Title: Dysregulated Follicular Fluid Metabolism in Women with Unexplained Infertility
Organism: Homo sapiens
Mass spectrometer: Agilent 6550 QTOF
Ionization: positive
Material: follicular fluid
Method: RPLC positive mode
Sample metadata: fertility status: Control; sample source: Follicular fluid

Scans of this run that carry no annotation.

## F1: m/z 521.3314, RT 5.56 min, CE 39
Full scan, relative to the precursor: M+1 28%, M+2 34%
Abundant (30-100%):
102.0909
Less abundant (5-30%):
123.1173,128.1054,302.1954,485.3575
Low abundance (0-5%):
130.9789,184.1697,486.3587

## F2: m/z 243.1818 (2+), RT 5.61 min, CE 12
Abundant (30-100%):
102.0906,123.1154,243.1812,302.1941
Less abundant (5-30%):
135.0405,183.9115,303.1973
Low abundance (0-5%):
101.0231,111.0803,124.1197,127.0246,128.1076,149.1286,184.1674,185.1729,211.1319,424.3036

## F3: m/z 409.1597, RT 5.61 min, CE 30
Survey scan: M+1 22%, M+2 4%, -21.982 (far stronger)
Abundant (30-100%):
103.0196,362.2506,409.1570
Less abundant (5-30%):
102.0936,106.0692,133.9650,137.0583,153.0885,158.8999,160.9650,171.0032,185.1320,201.0881,231.1168,232.1663,268.8582,293.2004,304.2060,322.0952,350.0792,376.2507,391.1969

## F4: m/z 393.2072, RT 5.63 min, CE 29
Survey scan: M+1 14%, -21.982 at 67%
Abundant (30-100%):
393.2064
Less abundant (5-30%):
177.0887
Low abundance (0-5%):
125.0581,126.0753,149.0231,167.0366,178.0904,189.0364,211.1208,226.8115,235.0730,275.1664,276.0379,287.0938,292.1970,302.1840,318.0950,376.2619,377.1161,377.2591,391.1969,391.2298

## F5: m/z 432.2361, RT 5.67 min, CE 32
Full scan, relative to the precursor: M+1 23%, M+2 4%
Abundant (30-100%):
105.0689,121.0629
Less abundant (5-30%):
106.0711
Low abundance (0-5%):
119.0496,119.0856,122.0663,129.0562,216.1200

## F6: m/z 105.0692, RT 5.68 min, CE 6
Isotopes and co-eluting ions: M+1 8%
Abundant (30-100%):
105.0691
Less abundant (5-30%):
103.0530

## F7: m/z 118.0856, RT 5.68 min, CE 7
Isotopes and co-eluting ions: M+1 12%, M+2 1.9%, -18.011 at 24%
Abundant (30-100%):
118.0854
Low abundance (0-5%):
102.0197

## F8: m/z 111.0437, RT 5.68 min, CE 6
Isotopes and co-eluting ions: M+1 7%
Abundant (30-100%):
111.0435
Low abundance (0-5%):
110.0586,111.0816

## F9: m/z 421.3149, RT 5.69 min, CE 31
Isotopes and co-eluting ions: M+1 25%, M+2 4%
Abundant (30-100%):
376.2572,377.2599
Less abundant (5-30%):
209.1259,292.1982,293.1833,302.1836
Low abundance (0-5%):
105.0687,106.0734,275.1714,303.1870,358.2457

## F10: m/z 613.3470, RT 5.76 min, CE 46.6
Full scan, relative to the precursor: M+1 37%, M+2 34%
Abundant (30-100%):
125.0145,179.0605,207.0560,220.0868,238.0981
Less abundant (5-30%):
136.9242,152.0240,163.0305,189.0424
Low abundance (0-5%):
152.0779,161.1334,164.9226,165.0436,184.1650,192.0552,239.0999,239.9029,399.2419,423.1498

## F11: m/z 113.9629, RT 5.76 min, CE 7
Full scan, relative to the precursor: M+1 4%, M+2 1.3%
Abundant (30-100%):
113.9629,114.0908
Less abundant (5-30%):
113.1047,114.0522,114.0626
Low abundance (0-5%):
113.0860

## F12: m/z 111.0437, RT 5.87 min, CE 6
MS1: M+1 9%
Abundant (30-100%):
111.0437
Less abundant (5-30%):
111.0797
Low abundance (0-5%):
110.0336

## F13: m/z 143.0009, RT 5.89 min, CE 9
Abundant (30-100%):
100.9315,100.9882,102.8918,102.9538,114.9455,114.9831,116.0608,128.0174,141.0705,143.0006
Less abundant (5-30%):
115.0537,117.0676

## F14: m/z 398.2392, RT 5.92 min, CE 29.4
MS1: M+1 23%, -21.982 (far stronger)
Abundant (30-100%):
398.2383
Low abundance (0-5%):
398.3402

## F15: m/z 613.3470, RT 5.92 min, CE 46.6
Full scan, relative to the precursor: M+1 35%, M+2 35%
Abundant (30-100%):
125.0146,179.0615,207.0567,220.0867,238.0965
Less abundant (5-30%):
153.0673,163.0290,172.0834,178.9845,195.9561,414.1970
Low abundance (0-5%):
125.0957,125.1152,141.0093,145.0486,165.0518,189.0468,191.0577,274.8182,409.1279,568.2194

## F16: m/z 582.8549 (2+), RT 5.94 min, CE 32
Abundant (30-100%):
395.2307
Less abundant (5-30%):
194.9619,395.7314
Low abundance (0-5%):
136.9208,302.1821,407.1145,409.1318,414.2017

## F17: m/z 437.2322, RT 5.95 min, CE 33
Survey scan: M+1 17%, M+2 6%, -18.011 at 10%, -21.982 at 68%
Abundant (30-100%):
376.2570
Less abundant (5-30%):
209.1259,292.1995,293.1841,302.1838,377.2602,437.2322
Low abundance (0-5%):
126.0530,218.1269,275.1721,303.1867,378.2632

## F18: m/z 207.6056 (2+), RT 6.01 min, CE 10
Abundant (30-100%):
148.9414,191.1409,207.6065,209.1179,209.1532
Less abundant (5-30%):
102.9955,119.0855,121.0067,125.0145,147.9361,149.0563,150.9120,151.0273,154.0784,166.9574,179.0684,189.0370,189.0710,191.0818,195.0792,209.1884,330.1453

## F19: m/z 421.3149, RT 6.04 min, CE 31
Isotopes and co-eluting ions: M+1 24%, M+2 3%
Abundant (30-100%):
376.2580,377.2608
Less abundant (5-30%):
292.2007,293.1872,302.1847
Low abundance (0-5%):
209.1280,275.1738,303.1892,376.3636

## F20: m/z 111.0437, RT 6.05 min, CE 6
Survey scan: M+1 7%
Abundant (30-100%):
111.0434
Less abundant (5-30%):
111.0781
Low abundance (0-5%):
110.0075,110.0698,110.0952,111.1280

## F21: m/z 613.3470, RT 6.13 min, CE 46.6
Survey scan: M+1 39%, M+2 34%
Abundant (30-100%):
125.0146,179.0619,207.0555,220.0873,238.0983
Less abundant (5-30%):
144.0563,146.1117,151.0300,152.0263,163.0295,185.1162,189.0444,193.9471,201.0485,205.1397,249.1627
Low abundance (0-5%):
129.0688,201.9632,295.1990,302.1808,376.2529,507.2762

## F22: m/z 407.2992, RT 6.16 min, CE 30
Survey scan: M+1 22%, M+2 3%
Abundant (30-100%):
376.2562,377.2590
Less abundant (5-30%):
209.1274,292.1994,293.1826,302.1834
Low abundance (0-5%):
123.1135,126.0532,218.1275,245.1245,303.1918

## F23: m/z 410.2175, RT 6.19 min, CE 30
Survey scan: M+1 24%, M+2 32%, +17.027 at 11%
Abundant (30-100%):
336.1455,376.2565,377.2610,378.2603,410.2157
Less abundant (5-30%):
134.0947,158.0492,168.1348,210.1111,210.1315,242.1033,243.0878,274.1777,290.1828,292.1985,293.1889,302.1884,303.1845,326.1610,327.1404,327.1634,337.1459

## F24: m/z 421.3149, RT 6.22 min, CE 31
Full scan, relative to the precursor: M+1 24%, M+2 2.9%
Abundant (30-100%):
376.2585
Less abundant (5-30%):
209.1279,292.1995,302.1833,377.2594
Low abundance (0-5%):
125.0702,208.1415,219.1102,275.1719,293.1873,359.2483

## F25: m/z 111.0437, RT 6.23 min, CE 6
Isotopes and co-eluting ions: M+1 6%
Abundant (30-100%):
111.0436
Low abundance (0-5%):
110.9760,111.0803

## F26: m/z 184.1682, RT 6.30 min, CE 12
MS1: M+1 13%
Abundant (30-100%):
184.1685
Less abundant (5-30%):
114.0898,127.0236
Low abundance (0-5%):
115.0859,117.0259,124.9668,126.0284,126.0912,128.0248,128.1082,137.0542,141.9699,143.0831,143.1172,145.0318,155.0515,155.0814,156.0544,156.1406,166.1586,169.0983

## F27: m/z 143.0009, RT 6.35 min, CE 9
Abundant (30-100%):
102.9964,114.0264,115.0529,117.0684,141.0708,143.0000
Less abundant (5-30%):
100.9671,101.9577,114.0603,129.8260

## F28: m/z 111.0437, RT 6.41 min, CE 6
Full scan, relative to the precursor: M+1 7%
Abundant (30-100%):
111.0432
Less abundant (5-30%):
111.0783
Low abundance (0-5%):
110.0590

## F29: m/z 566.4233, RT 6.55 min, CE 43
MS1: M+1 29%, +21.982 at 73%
Abundant (30-100%):
114.0907,209.1629,322.2466
Less abundant (5-30%):
113.1057,115.0058,119.0856,136.9202,208.1783,226.1885,227.1751,228.1576,245.1839,339.2720,341.2450,434.3431,435.3292,452.3525,453.3405,548.4146,566.4217
Low abundance (0-5%):
209.1275,436.3269

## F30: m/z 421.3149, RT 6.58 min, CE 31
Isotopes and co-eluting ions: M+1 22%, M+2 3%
Abundant (30-100%):
376.2575,377.2604
Less abundant (5-30%):
209.1280,293.1813,302.1826
Low abundance (0-5%):
119.0469,199.1496,218.1217,247.1432,275.1898,292.2026,303.1868,358.2431
